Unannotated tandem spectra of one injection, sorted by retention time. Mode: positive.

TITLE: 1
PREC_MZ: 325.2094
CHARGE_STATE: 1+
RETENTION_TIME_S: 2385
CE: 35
269.1876   100.0 | 268.1482   51.4
$$$$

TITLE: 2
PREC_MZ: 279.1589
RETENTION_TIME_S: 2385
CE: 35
261.0792   12.5 | 237.9930   23.4 | 237.1151   6.2 | 204.8498   100.0 | 191.1238   4.6 | 167.0233   36.7 | 149.0661   39.3
$$$$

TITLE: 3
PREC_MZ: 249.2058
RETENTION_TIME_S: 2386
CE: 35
231.0845   10.3 | 207.8841   5.7 | 203.1757   5.5 | 174.8621   9.3 | 173.0387   100.0 | 117.0136   12.7 | 114.9287   33.0 | 101.0046   5.1
$$$$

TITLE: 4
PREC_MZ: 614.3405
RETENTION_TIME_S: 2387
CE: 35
599.1578   36.5 | 596.4578   100.0 | 595.3979   32.8 | 570.9184   19.5 | 567.8123   34.8 | 527.9410   21.3 | 492.7707   18.8 | 481.0714   26.2 | 410.3902   23.9 | 345.3319   32.5
$$$$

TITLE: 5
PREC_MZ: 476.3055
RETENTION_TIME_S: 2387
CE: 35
459.2509   100.0 | 434.6595   4.7
$$$$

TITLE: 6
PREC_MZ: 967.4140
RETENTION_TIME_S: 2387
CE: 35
960.6069   25.9 | 950.7697   21.3 | 948.6921   100.0 | 942.2256   29.8 | 917.6355   55.1 | 885.7102   36.2 | 781.4081   37.0 | 446.4373   88.3
$$$$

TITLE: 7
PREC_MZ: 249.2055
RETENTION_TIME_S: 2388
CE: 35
230.9756   9.9 | 175.0412   9.3 | 172.9593   100.0 | 117.0081   10.3 | 114.8931   26.8 | 100.9746   5.8
$$$$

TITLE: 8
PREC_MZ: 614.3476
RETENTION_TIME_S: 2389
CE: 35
596.9033   36.3 | 596.2070   90.9 | 577.9732   100.0 | 575.8797   49.9 | 570.3547   31.3 | 539.9009   36.8 | 535.7693   29.7 | 495.8682   28.6 | 454.0135   68.4 | 348.1738   60.9
$$$$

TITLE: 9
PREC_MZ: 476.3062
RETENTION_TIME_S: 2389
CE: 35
459.2964   100.0
$$$$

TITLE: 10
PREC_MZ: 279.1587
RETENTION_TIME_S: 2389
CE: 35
261.0670   15.7 | 237.9883   14.5 | 237.0497   7.8 | 204.9619   100.0 | 204.2365   12.3 | 201.0986   8.4 | 167.0462   24.6 | 149.0065   33.7
$$$$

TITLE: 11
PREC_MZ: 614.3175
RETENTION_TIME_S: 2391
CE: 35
606.1503   30.9 | 596.3526   38.2 | 577.9892   17.4 | 568.3344   42.1 | 551.1339   21.8 | 546.1487   21.6 | 527.1768   19.8 | 318.1978   100.0 | 278.0590   24.7 | 266.1515   24.5
$$$$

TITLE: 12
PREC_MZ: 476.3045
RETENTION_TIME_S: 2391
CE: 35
459.3451   100.0
$$$$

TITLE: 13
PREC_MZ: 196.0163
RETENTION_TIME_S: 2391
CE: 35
154.8385   58.2 | 139.0683   11.1 | 137.9985   100.0
$$$$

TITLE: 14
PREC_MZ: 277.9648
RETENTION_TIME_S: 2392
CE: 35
260.1502   13.6 | 259.2777   16.4 | 248.8945   11.8 | 236.8790   90.6 | 236.1485   13.3 | 235.2293   100.0 | 233.1830   5.3 | 232.2133   7.7 | 231.0785   13.8 | 211.0353   4.8
$$$$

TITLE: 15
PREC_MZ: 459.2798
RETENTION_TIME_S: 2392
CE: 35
441.1630   46.2 | 422.3513   23.0 | 415.4445   71.2 | 395.3668   29.1 | 371.3405   37.5 | 264.7447   24.8 | 221.0725   42.5 | 177.0310   100.0 | 175.0671   29.4 | 133.0605   35.0
$$$$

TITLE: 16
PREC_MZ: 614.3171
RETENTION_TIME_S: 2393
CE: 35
601.3925   47.6 | 599.5356   78.7 | 598.7782   36.4 | 597.8965   53.4 | 596.5462   100.0 | 591.1094   38.5 | 550.0084   18.5 | 522.3179   53.8 | 497.4348   17.8 | 493.2883   54.6
$$$$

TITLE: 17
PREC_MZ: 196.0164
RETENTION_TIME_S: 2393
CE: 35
178.1361   4.8 | 154.9057   83.8 | 151.9394   5.0 | 151.1750   7.6 | 139.0779   16.8 | 138.0675   100.0 | 133.1112   4.2
$$$$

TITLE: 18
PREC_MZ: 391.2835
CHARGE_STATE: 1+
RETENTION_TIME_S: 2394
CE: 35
383.1578   12.0 | 373.7466   8.0 | 350.9263   24.4 | 279.8488   23.1 | 279.1636   12.9 | 246.1827   8.7 | 168.0926   9.5 | 167.0031   19.6 | 149.9695   68.8 | 148.9736   100.0
$$$$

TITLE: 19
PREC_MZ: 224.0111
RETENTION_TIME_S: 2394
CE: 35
208.0801   4.7 | 207.1008   23.8 | 206.0862   11.7 | 205.1659   10.6 | 200.8035   7.1 | 183.0020   100.0 | 180.0683   5.3 | 178.0944   4.3 | 153.1637   13.3 | 151.9422   6.8
$$$$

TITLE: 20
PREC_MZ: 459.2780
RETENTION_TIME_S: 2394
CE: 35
443.0331   54.3 | 441.4308   58.3 | 440.8000   73.9 | 415.4102   76.1 | 413.4326   40.0 | 327.2487   40.3 | 308.8727   34.4 | 265.1944   70.4 | 177.0736   100.0 | 132.9153   54.3
$$$$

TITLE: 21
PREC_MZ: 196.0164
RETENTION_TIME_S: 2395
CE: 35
178.0586   4.1 | 177.1394   7.8 | 163.1501   6.2 | 161.1230   5.0 | 154.9575   82.6 | 152.0369   7.0 | 139.0502   16.1 | 138.0591   100.0 | 132.9893   4.7 | 89.0174   4.4
$$$$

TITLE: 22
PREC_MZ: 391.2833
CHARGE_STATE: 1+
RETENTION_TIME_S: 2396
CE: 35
377.8279   14.1 | 368.7337   24.2 | 351.1224   12.3 | 347.0722   19.4 | 279.8564   25.4 | 261.8793   17.4 | 260.9235   12.0 | 166.8869   41.5 | 149.9372   97.9 | 149.0280   100.0
$$$$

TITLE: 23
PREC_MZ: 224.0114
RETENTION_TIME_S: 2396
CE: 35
208.0453   8.5 | 207.1513   13.3 | 206.0353   6.5 | 205.1115   6.6 | 200.8369   6.9 | 182.9868   100.0 | 153.0715   7.5 | 151.9502   8.3
$$$$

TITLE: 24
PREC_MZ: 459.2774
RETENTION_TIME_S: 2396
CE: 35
443.6975   38.9 | 441.1105   100.0 | 417.9296   18.7 | 415.2359   33.2 | 310.2942   18.3 | 309.2280   42.7 | 264.8760   29.2 | 249.1719   21.3 | 177.1146   60.8 | 133.1149   37.3
$$$$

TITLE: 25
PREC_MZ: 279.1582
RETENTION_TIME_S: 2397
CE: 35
261.1180   15.3 | 255.2803   4.2 | 251.2578   5.4 | 223.0006   4.0 | 221.1982   5.2 | 204.8815   100.0 | 167.0070   49.9 | 148.9551   43.0
$$$$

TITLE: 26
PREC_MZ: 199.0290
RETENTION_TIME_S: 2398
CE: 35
158.0215   100.0 | 121.0936   11.5 | 111.0706   10.5 | 107.0468   10.7 | 96.9738   21.4 | 95.0522   6.1 | 93.0150   8.0 | 82.9333   18.4 | 80.9586   7.9 | 69.0711   10.0
$$$$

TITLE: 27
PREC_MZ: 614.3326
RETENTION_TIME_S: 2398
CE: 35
596.8904   44.2 | 595.8922   65.1 | 595.2910   39.3 | 592.4724   100.0 | 587.5334   21.9 | 572.8862   21.8 | 570.8700   26.5 | 531.1566   24.0 | 482.2840   28.2 | 285.1254   28.3
$$$$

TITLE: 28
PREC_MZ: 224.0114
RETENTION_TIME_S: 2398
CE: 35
208.0268   6.2 | 207.1639   14.1 | 204.9882   6.5 | 200.8685   9.7 | 182.9145   100.0 | 153.1031   12.4 | 151.9646   5.7
$$$$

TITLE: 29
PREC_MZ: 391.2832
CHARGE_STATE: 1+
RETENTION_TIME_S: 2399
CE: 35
375.1058   17.5 | 374.0614   45.6 | 351.0493   24.0 | 311.1962   8.0 | 280.0388   22.3 | 279.0703   15.7 | 168.0960   11.4 | 167.0396   37.1 | 149.9519   48.7 | 149.0505   100.0
$$$$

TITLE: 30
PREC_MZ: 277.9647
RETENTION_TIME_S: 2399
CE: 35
260.1771   15.1 | 254.3116   5.5 | 251.0901   5.1 | 249.8984   4.8 | 237.0552   99.1 | 235.1909   100.0 | 231.0882   9.3 | 205.9317   4.4 | 144.9619   5.8
$$$$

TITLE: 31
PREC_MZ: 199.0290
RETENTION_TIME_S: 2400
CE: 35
157.9259   100.0 | 121.0812   11.1 | 110.9370   10.2 | 107.0065   9.5 | 100.0558   6.0 | 97.1340   11.1 | 92.9528   8.6 | 83.0671   17.8 | 81.0896   7.1 | 69.0384   9.3
$$$$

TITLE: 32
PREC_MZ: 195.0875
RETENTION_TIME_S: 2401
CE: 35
177.0938   7.4 | 154.0057   4.2 | 150.9963   7.3 | 138.0452   100.0 | 133.0012   8.1 | 89.0225   7.8
$$$$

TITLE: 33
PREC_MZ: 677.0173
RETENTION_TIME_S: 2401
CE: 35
667.3219   40.0 | 658.7903   40.1 | 657.2868   39.1 | 649.4058   30.5 | 648.1686   100.0 | 630.7864   20.9 | 625.7447   53.7 | 609.8234   44.4 | 607.8914   63.6 | 570.9334   40.6
$$$$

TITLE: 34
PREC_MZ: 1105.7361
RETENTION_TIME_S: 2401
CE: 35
1096.5286   11.5 | 1092.3273   68.1 | 1079.4266   36.7 | 1033.3213   13.7 | 961.1050   100.0
$$$$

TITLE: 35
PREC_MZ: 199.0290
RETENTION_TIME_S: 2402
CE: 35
157.9020   100.0 | 121.0752   11.0 | 110.9884   11.9 | 106.9752   9.9 | 100.0456   8.4 | 97.0468   19.6 | 92.9792   9.1 | 83.0884   18.5 | 81.0495   9.8 | 69.0538   9.8
$$$$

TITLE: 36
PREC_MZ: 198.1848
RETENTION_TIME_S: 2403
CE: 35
156.9265   99.3 | 120.9673   51.3 | 111.0366   38.6 | 106.9838   53.8 | 100.0693   37.3 | 97.0504   100.0 | 95.0443   64.5 | 93.0503   45.1 | 82.9626   97.9 | 80.9203   52.1
$$$$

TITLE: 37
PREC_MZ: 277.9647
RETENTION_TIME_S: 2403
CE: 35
260.0844   5.2 | 259.2085   13.6 | 254.7681   5.2 | 250.0709   5.0 | 236.9587   100.0 | 235.2314   94.7 | 221.8930   9.6 | 179.2261   6.7
$$$$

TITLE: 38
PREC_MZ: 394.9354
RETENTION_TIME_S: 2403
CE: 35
386.1824   38.3 | 377.1069   100.0 | 376.2973   57.6 | 359.4046   26.7 | 354.0129   30.3 | 349.0192   77.4 | 337.1713   26.7 | 255.0506   19.7 | 238.8413   23.4 | 148.9413   23.1
$$$$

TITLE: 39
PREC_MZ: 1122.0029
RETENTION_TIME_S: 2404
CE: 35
991.0330   20.0 | 990.0818   100.0 | 891.1672   6.0 | 890.2507   38.9 | 877.9608   13.7 | 857.9877   5.9 | 789.7233   7.4 | 779.1662   8.8 | 778.1340   10.1 | 574.8995   6.0
$$$$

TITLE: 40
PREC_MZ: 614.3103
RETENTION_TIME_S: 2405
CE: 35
603.8629   58.9 | 599.9794   47.2 | 598.7516   20.6 | 579.0821   54.8 | 570.0093   22.9 | 567.8351   100.0 | 556.6349   25.4 | 486.3516   28.1 | 464.2413   56.4 | 283.1416   65.4
$$$$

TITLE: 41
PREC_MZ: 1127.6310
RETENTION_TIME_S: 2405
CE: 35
1117.5006   23.8 | 1110.6639   31.1 | 1096.6072   100.0 | 1087.3151   67.6 | 1082.9069   6.8 | 1070.4565   48.5 | 1047.1608   47.0 | 1003.2344   37.2
$$$$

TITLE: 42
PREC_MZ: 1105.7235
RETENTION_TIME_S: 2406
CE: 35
1059.6750   100.0 | 1049.5027   20.6 | 1014.2115   25.6 | 956.5435   23.3
$$$$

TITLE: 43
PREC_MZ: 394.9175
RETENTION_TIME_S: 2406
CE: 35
385.0923   17.4 | 377.3799   100.0 | 370.8602   29.6 | 349.0547   40.6 | 339.8516   18.4 | 338.9851   50.5 | 331.0788   14.4 | 298.9777   29.9 | 246.9715   14.4 | 215.1034   62.7
$$$$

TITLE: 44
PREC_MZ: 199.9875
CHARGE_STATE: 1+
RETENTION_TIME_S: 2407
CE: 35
158.8670   100.0
$$$$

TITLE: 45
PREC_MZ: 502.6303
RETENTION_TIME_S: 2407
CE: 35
485.5076   86.9 | 484.8946   100.0 | 483.9510   97.3 | 478.5373   71.8 | 477.6936   29.0 | 461.1750   88.3 | 458.4173   34.0 | 457.1558   62.0 | 455.9010   27.7 | 351.2449   25.0
$$$$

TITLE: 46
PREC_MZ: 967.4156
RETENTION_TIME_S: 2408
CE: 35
948.6092   14.4 | 937.4160   34.9 | 924.5812   56.9 | 921.9479   100.0 | 921.0912   36.6 | 798.8549   70.3 | 652.9493   42.2
$$$$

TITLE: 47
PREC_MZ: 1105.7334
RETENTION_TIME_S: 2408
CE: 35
1094.9387   66.8 | 1087.7909   100.0 | 1086.7744   51.7
$$$$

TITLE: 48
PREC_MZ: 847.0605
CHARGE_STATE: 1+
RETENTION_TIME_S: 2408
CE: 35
833.2701   18.9 | 829.9443   45.3 | 829.0670   18.3 | 824.5157   45.9 | 821.7144   75.7 | 776.7970   16.4 | 773.0300   23.7 | 725.0355   100.0
$$$$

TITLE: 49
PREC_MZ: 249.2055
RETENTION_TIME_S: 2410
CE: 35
231.0626   13.3 | 202.9732   4.4 | 175.0208   9.0 | 173.1134   100.0 | 117.0068   10.6 | 114.8800   33.2 | 100.9239   4.5
$$$$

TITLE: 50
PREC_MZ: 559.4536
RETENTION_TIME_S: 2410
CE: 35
550.4590   76.0 | 544.8526   52.2 | 544.1124   94.2 | 542.8085   44.1 | 542.1457   100.0 | 522.8469   33.6 | 429.8698   74.7 | 405.0522   49.4 | 381.4594   49.5 | 345.2006   28.3
$$$$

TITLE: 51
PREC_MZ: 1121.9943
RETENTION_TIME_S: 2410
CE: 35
1098.0608   12.0 | 991.2085   15.7 | 990.2134   100.0 | 890.1757   46.6 | 878.1227   15.8 | 858.3973   8.5 | 789.9988   11.7 | 778.3298   8.8 | 767.2982   9.7 | 667.0394   13.0
$$$$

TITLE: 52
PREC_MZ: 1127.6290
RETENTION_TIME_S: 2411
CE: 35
1110.3440   81.9 | 1099.3179   98.8 | 1091.5969   100.0
$$$$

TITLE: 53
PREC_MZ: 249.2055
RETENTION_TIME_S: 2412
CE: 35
231.2063   5.5 | 202.9456   5.8 | 173.0267   100.0 | 116.9744   10.4 | 114.9328   33.9
$$$$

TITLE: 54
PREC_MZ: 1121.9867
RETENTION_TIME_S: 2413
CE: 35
991.1694   24.8 | 990.1907   100.0 | 891.0933   6.9 | 890.1990   29.3 | 878.2281   26.8 | 858.2284   5.0 | 778.2001   11.3 | 654.2929   5.8 | 553.9479   6.5
$$$$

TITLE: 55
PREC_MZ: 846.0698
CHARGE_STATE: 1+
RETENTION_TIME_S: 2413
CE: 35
831.6835   40.0 | 830.0898   24.4 | 828.7462   80.8 | 788.5706   41.9 | 784.8892   54.4 | 782.8372   100.0 | 737.0397   29.6 | 698.5023   16.7 | 555.3560   20.0 | 523.4723   31.9
$$$$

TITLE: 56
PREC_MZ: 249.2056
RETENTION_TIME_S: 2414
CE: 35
231.0230   6.5 | 203.1266   4.8 | 175.1126   7.8 | 173.0280   100.0 | 116.9798   11.7 | 115.0830   25.3 | 101.0145   5.0
$$$$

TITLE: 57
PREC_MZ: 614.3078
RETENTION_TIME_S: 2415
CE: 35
597.3190   38.8 | 595.7234   100.0 | 584.9855   32.7 | 578.0571   60.3 | 571.0512   49.7 | 568.1883   58.1 | 563.5452   35.1 | 560.6856   65.1 | 554.4772   31.4 | 483.5358   76.4
$$$$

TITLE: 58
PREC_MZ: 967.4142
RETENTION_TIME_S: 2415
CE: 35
951.2602   93.6 | 950.5489   22.2 | 949.0681   91.1 | 945.4336   31.6 | 939.3228   70.6 | 921.6673   23.2 | 909.3896   100.0 | 901.5124   39.3 | 895.0911   42.0 | 885.8391   38.7
$$$$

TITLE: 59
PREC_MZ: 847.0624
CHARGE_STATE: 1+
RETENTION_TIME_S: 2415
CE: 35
832.7878   27.2 | 831.8515   11.3 | 829.0563   38.9 | 817.4719   100.0 | 810.7916   59.9 | 808.8448   13.9 | 801.0301   91.5 | 790.9039   10.6
$$$$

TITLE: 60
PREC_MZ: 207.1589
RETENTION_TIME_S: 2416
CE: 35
189.1562   9.6 | 166.0298   11.1 | 151.0741   100.0 | 145.0011   29.1 | 132.9795   53.0 | 89.0167   16.4
$$$$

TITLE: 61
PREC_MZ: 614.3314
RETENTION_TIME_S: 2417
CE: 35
596.9564   54.1 | 596.0988   100.0 | 590.7857   52.6 | 572.7228   82.8 | 569.5947   41.3 | 542.9462   29.9 | 525.0244   30.9 | 458.9163   60.9 | 454.4288   48.2 | 358.6530   33.1
$$$$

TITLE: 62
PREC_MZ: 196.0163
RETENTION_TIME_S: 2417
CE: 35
178.0362   5.3 | 172.8762   4.2 | 154.9651   89.8 | 151.9969   8.6 | 151.1058   5.6 | 139.0184   13.5 | 137.9808   100.0 | 88.9619   4.0
$$$$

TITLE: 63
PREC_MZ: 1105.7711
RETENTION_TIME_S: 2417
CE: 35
1088.5381   54.3 | 1062.9307   100.0 | 935.6899   62.9
$$$$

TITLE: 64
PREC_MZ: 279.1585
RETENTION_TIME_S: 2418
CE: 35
261.2691   12.4 | 237.9132   13.7 | 237.0893   6.3 | 223.1302   4.7 | 204.8142   100.0 | 166.9749   32.6 | 149.0213   33.9
$$$$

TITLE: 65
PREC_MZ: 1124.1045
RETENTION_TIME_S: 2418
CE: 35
1105.6504   100.0 | 1088.0532   80.8 | 1083.5391   52.9 | 1077.4283   18.6 | 992.3816   29.0 | 991.4429   14.6 | 935.4033   24.2 | 898.0953   24.2 | 891.3214   63.6 | 881.1324   33.7
$$$$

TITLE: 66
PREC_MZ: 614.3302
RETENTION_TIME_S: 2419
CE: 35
612.8039   33.8 | 597.3421   59.7 | 596.4193   100.0 | 572.9058   39.1 | 567.9062   44.6 | 559.8699   19.6 | 546.1146   41.4 | 526.7184   31.6 | 341.2725   23.7 | 198.8614   20.9
$$$$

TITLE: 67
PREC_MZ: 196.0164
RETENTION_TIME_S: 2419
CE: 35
154.9426   79.7 | 152.0600   5.2 | 151.1816   5.0 | 139.0620   14.7 | 137.9865   100.0 | 110.0668   4.1 | 89.0580   5.9
$$$$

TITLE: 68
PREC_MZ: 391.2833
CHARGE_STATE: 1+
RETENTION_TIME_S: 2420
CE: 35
374.3628   20.9 | 351.0771   25.4 | 348.0323   18.2 | 347.0313   17.1 | 280.0612   38.1 | 278.8199   20.4 | 260.1696   16.3 | 167.0029   34.8 | 150.0276   32.8 | 149.0335   100.0
$$$$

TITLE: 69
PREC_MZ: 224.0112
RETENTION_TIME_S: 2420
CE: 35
208.0586   8.3 | 207.0769   28.8 | 200.7891   12.1 | 182.9907   100.0 | 153.0653   13.4 | 152.0714   6.9
$$$$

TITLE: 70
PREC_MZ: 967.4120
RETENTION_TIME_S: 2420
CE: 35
949.0230   36.9 | 934.2360   100.0 | 931.6860   32.2 | 920.7147   16.4 | 908.9824   29.9 | 876.8513   30.3 | 866.8972   55.6 | 827.1408   33.3 | 754.2845   26.1 | 475.3608   79.8
$$$$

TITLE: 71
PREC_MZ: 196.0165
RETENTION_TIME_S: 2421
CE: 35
184.0829   5.9 | 178.1914   6.0 | 177.1486   4.0 | 154.8734   70.8 | 151.9064   6.5 | 151.0020   7.4 | 138.9943   10.6 | 137.9968   100.0 | 110.1340   5.1 | 88.9615   4.2
$$$$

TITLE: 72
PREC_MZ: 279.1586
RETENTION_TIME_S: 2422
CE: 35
261.2899   12.0 | 237.7900   11.4 | 204.8965   100.0 | 167.0218   22.7 | 149.0556   29.5
$$$$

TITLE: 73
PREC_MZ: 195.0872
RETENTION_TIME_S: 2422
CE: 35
177.1614   9.1 | 151.1997   6.1 | 137.9779   100.0 | 133.0560   9.2 | 89.0824   5.9
$$$$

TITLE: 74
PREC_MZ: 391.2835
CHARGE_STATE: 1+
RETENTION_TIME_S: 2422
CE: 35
375.3448   7.8 | 374.6632   6.6 | 373.8763   27.9 | 351.4244   5.2 | 311.0265   8.4 | 280.0134   11.8 | 279.2267   8.7 | 167.0847   12.1 | 150.0439   40.4 | 149.0403   100.0
$$$$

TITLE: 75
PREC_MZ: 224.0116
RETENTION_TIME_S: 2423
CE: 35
207.1907   15.8 | 205.1771   6.9 | 182.8185   100.0 | 153.0435   6.0
$$$$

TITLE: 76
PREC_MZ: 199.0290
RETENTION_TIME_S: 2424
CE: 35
157.8867   100.0 | 121.1012   8.6 | 111.0784   13.1 | 107.0290   10.2 | 97.1359   14.9 | 95.0356   9.8 | 93.0591   10.0 | 82.9843   18.0 | 80.9618   10.0 | 69.0051   8.6
$$$$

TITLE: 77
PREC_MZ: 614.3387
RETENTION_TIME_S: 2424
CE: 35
596.6511   14.7 | 595.8194   53.9 | 593.6929   18.7 | 587.5468   100.0 | 567.8734   35.6 | 544.0346   42.6 | 540.0598   19.9 | 537.0880   10.2 | 517.7097   18.0 | 514.6165   11.2
$$$$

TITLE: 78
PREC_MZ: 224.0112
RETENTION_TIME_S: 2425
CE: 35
208.0429   6.0 | 207.0547   15.6 | 200.7974   6.8 | 182.9144   100.0 | 153.0412   9.0 | 152.0724   13.3
$$$$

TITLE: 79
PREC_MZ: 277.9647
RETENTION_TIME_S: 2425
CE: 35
261.0004   4.7 | 260.0331   9.2 | 249.9337   9.1 | 236.7649   100.0 | 235.1040   85.1 | 231.2690   9.4 | 138.1201   4.3
$$$$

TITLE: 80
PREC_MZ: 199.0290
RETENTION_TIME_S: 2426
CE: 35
181.0673   6.6 | 158.0164   100.0 | 120.9690   14.4 | 110.9738   14.3 | 106.9805   11.5 | 97.0395   20.2 | 95.0619   10.0 | 83.0426   21.5 | 81.0644   10.4 | 69.0780   13.2
$$$$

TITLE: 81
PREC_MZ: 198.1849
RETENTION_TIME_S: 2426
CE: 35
156.9991   43.5 | 121.0264   48.9 | 111.1294   31.7 | 106.9196   50.9 | 96.9608   100.0 | 94.9587   47.7 | 93.0244   49.0 | 82.9153   94.6 | 81.0246   53.1 | 68.9400   52.6
$$$$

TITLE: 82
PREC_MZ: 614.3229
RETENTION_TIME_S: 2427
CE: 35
602.0005   42.8 | 595.5519   35.2 | 591.4575   30.3 | 586.8495   41.3 | 585.6095   26.2 | 572.9737   81.1 | 557.2811   100.0 | 461.8347   88.7 | 446.8785   33.2 | 440.0808   25.1
$$$$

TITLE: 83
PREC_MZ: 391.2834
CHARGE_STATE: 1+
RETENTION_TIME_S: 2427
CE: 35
375.1076   13.2 | 374.2829   8.5 | 368.3633   9.1 | 351.1349   11.1 | 347.3152   8.1 | 279.9779   19.2 | 167.9655   12.0 | 166.9772   22.9 | 150.0337   41.0 | 149.0013   100.0
$$$$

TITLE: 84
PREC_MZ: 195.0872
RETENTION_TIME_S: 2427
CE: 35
177.1074   8.3 | 151.0708   7.0 | 137.9888   100.0 | 133.0838   8.8 | 110.0307   4.1 | 89.0241   5.6
$$$$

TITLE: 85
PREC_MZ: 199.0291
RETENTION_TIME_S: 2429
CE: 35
157.9078   100.0 | 121.0252   9.9 | 111.0625   9.4 | 107.0437   11.3 | 100.0687   7.1 | 97.0358   16.4 | 95.0526   10.0 | 83.0595   16.2 | 81.0146   8.9 | 68.9496   9.3
$$$$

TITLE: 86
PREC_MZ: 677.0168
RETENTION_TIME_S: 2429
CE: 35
668.0031   100.0 | 659.4295   84.0 | 658.4921   40.4 | 652.4207   39.8 | 649.6190   49.2 | 640.4682   41.1 | 631.7693   41.3 | 630.9315   53.4 | 619.1558   63.3 | 614.2576   50.2
$$$$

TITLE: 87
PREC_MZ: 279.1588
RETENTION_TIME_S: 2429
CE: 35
261.0356   12.6 | 238.0709   13.1 | 204.9307   100.0 | 204.2126   9.4 | 201.0624   4.6 | 166.9940   29.1 | 149.0386   35.2
$$$$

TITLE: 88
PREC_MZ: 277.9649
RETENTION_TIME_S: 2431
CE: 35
259.9097   25.0 | 237.0482   95.5 | 235.1798   100.0 | 231.0688   11.1 | 221.1188   6.1 | 201.0022   4.1 | 195.1254   9.8 | 191.8240   5.0 | 166.0305   4.3
$$$$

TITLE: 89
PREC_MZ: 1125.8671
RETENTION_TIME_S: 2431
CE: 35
1108.5367   37.6 | 1089.4575   100.0 | 1067.0331   22.3 | 1049.9813   53.6 | 1033.8174   86.8 | 882.9344   39.4 | 520.3563   62.5
$$$$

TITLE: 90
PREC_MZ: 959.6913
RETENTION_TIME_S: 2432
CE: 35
952.7254   27.9 | 941.0135   100.0 | 922.8092   24.9 | 915.4569   35.4 | 898.7907   24.7 | 880.3873   37.5 | 825.3965   82.1 | 567.2637   42.0
$$$$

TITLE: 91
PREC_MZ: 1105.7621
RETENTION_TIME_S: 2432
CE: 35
1088.0430   24.1 | 1083.8047   100.0 | 1059.4822   9.3 | 1004.1410   13.0 | 943.5219   28.5
$$$$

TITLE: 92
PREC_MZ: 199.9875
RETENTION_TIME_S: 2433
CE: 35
158.8952   100.0
$$$$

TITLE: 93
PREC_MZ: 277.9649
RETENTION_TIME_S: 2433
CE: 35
261.0447   6.7 | 260.0913   17.7 | 259.2657   11.3 | 257.2806   5.3 | 242.1623   4.1 | 237.0140   92.9 | 235.1894   100.0 | 231.2049   12.2 | 219.2157   8.2
$$$$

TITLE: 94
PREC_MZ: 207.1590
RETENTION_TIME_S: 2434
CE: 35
189.1174   12.9 | 166.0205   8.7 | 151.0819   100.0 | 145.1066   29.9 | 133.0730   54.5 | 88.9034   21.9
$$$$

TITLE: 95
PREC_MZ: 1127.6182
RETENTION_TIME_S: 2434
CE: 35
1109.8193   100.0 | 1055.5524   37.9
$$$$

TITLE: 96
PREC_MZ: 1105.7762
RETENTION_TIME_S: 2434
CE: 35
1087.5405   62.6 | 1064.3853   90.4 | 1059.8191   100.0 | 977.5183   46.2 | 969.6815   33.9
$$$$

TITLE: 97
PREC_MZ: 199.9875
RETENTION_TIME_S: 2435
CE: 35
158.8888   100.0
$$$$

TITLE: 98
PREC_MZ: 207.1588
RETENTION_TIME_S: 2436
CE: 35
189.0654   15.6 | 166.0005   11.3 | 151.0914   100.0 | 145.0982   31.7 | 133.0331   56.1 | 123.0413   4.7 | 88.9074   20.7
$$$$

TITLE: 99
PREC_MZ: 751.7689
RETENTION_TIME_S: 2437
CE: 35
733.8849   29.8 | 732.8030   35.3 | 719.6811   100.0 | 706.2816   37.9 | 698.2092   47.3 | 689.3189   44.1 | 684.9639   78.3 | 666.3292   32.4 | 657.5728   56.0 | 440.0396   27.1
$$$$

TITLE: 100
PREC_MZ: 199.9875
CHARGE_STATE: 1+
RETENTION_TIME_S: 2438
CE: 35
158.8511   100.0
$$$$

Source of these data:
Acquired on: LTQ-FT (Thermo Fisher Scientific)
Sample: blank or medium control
Study: LC-MS analysis of parsley
Repository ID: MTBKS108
